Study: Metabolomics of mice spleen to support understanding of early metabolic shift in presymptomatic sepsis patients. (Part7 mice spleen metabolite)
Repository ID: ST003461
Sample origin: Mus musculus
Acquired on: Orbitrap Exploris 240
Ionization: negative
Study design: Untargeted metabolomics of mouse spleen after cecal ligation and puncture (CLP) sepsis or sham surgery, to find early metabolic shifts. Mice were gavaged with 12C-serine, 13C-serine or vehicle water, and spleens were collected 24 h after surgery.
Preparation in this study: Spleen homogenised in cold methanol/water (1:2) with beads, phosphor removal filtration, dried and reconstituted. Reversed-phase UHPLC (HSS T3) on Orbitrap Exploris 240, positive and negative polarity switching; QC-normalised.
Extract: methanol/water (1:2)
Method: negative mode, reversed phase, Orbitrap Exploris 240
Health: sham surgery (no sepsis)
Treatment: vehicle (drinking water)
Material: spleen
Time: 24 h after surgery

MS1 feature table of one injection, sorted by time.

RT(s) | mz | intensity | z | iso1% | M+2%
326 | 321.985 | 7.8e4 | - | - | -
326 | 379.112 | 7.3e4 | - | - | -
326 | 479.988 | 6.4e4 | - | - | -
326 | 391.235 | 6.0e4 | - | - | -
327 | 384.988 | 3.3e5 | 1 | 15 | 27
327 | 745.375 | 2.0e5 | 1 | 39 | -
327 | 233.097 | 1.9e5 | - | - | -
327 | 696.296 | 1.9e5 | 1 | 35 | -
327 | 374.959 | 1.7e5 | - | - | -
327 | 376.956 | 9.8e4 | - | - | -
327 | 316.188 | 4.2e5 | 1 | 15 | -
327 | 296.100 | 4.1e5 | - | - | -
327 | 479.239 | 4.1e5 | 1 | 23 | 33
327 | 395.017 | 3.9e5 | 1 | 17 | -
327 | 102.949 | 3.6e5 | - | - | -
327 | 489.268 | 3.5e5 | 1 | 28 | -
327 | 450.149 | 2.9e5 | - | - | -
327 | 286.071 | 2.2e5 | - | - | -
327 | 341.084 | 1.9e5 | - | - | -
327 | 506.258 | 1.8e5 | - | - | -
327 | 364.087 | 1.6e5 | - | - | -
327 | 673.353 | 1.3e5 | - | - | -
327 | 381.155 | 1.2e5 | - | - | -
327 | 459.171 | 1.0e5 | - | - | -
327 | 718.380 | 1.0e5 | - | - | -
327 | 297.058 | 9.9e4 | - | - | -
327 | 557.255 | 9.7e4 | - | - | -
327 | 471.050 | 9.4e4 | - | - | -
327 | 481.079 | 8.1e4 | - | - | -
327 | 430.181 | 7.6e4 | - | - | -
327 | 408.174 | 7.4e4 | - | - | -
328 | 213.088 | 4.0e5 | - | - | -
328 | 245.114 | 2.8e5 | - | - | -
328 | 379.023 | 2.6e5 | 1 | 16 | 25
328 | 378.016 | 2.3e5 | - | - | -
328 | 403.963 | 1.7e5 | - | - | -
328 | 367.987 | 1.5e5 | 1 | 39 | 29
328 | 258.146 | 1.3e5 | - | - | -
328 | 405.960 | 1.1e5 | - | - | -
328 | 357.214 | 9.4e4 | - | - | -
328 | 347.086 | 8.2e4 | - | - | -
328 | 478.949 | 5.7e4 | - | - | -
329 | 160.842 | 4.6e5 | - | - | -
329 | 162.839 | 4.5e5 | - | - | -
329 | 359.183 | 1.3e5 | - | - | -
329 | 338.184 | 7.4e4 | - | - | -
329 | 170.871 | 2.1e5 | - | - | -
329 | 418.145 | 1.8e5 | - | - | -
329 | 681.297 | 1.3e5 | - | - | -
329 | 386.118 | 1.0e5 | - | - | -
329 | 189.858 | 8.5e4 | - | - | -
330 | 744.390 | 3.2e5 | 1 | 28 | -
330 | 340.128 | 2.5e5 | - | - | -
330 | 272.125 | 2.3e5 | - | - | -
330 | 307.016 | 1.7e5 | - | - | -
330 | 299.992 | 1.3e5 | - | - | -
330 | 363.050 | 1.1e5 | - | - | -
330 | 610.792 | 7.2e4 | - | - | -
330 | 342.125 | 6.9e4 | - | - | -
330 | 385.032 | 6.5e4 | - | - | -
331 | 308.024 | 2.9e5 | - | - | -
331 | 352.100 | 2.4e5 | - | - | -
331 | 297.995 | 1.7e5 | - | - | -
331 | 475.984 | 1.5e5 | - | - | -
331 | 273.055 | 1.4e5 | - | - | -
331 | 130.944 | 1.1e5 | - | - | -
331 | 463.982 | 9.0e4 | - | - | -
331 | 360.177 | 8.8e4 | - | - | -
331 | 776.359 | 8.6e4 | 1 | 47 | -
331 | 199.007 | 7.1e4 | - | - | -
331 | 359.055 | 6.9e4 | - | - | -
331 | 442.173 | 5.7e4 | - | - | -
331 | 414.212 | 4.6e5 | - | - | -
331 | 129.019 | 2.9e5 | - | - | -
331 | 503.101 | 2.0e5 | 1 | 28 | 38
331 | 125.036 | 1.9e5 | - | - | -
331 | 459.210 | 1.9e5 | - | - | -
331 | 461.220 | 1.5e5 | - | - | -
331 | 638.364 | 1.5e5 | 2 | 70 | -
331 | 162.982 | 1.5e5 | - | - | -
331 | 443.161 | 1.4e5 | - | - | -
331 | 331.115 | 1.3e5 | - | - | -
331 | 242.080 | 1.1e5 | - | - | -
331 | 171.116 | 1.1e5 | - | - | -
331 | 310.020 | 1.1e5 | - | - | -
331 | 85.029 | 9.1e4 | - | - | -
331 | 154.089 | 8.3e4 | - | - | -
331 | 288.157 | 8.3e4 | - | - | -
331 | 511.134 | 8.1e4 | - | - | -
331 | 203.082 | 8.1e4 | - | - | -
331 | 118.993 | 7.9e4 | - | - | -
331 | 91.004 | 7.4e4 | - | - | -
331 | 455.215 | 7.3e4 | - | - | -
331 | 467.124 | 7.1e4 | - | - | -
331 | 321.067 | 7.1e4 | - | - | -
331 | 316.057 | 5.7e4 | - | - | -
332 | 89.024 | 4.1e5 | - | - | -
332 | 365.948 | 3.8e5 | 1 | 15 | 76
332 | 357.052 | 3.2e5 | - | - | -
332 | 536.085 | 2.8e5 | - | - | -
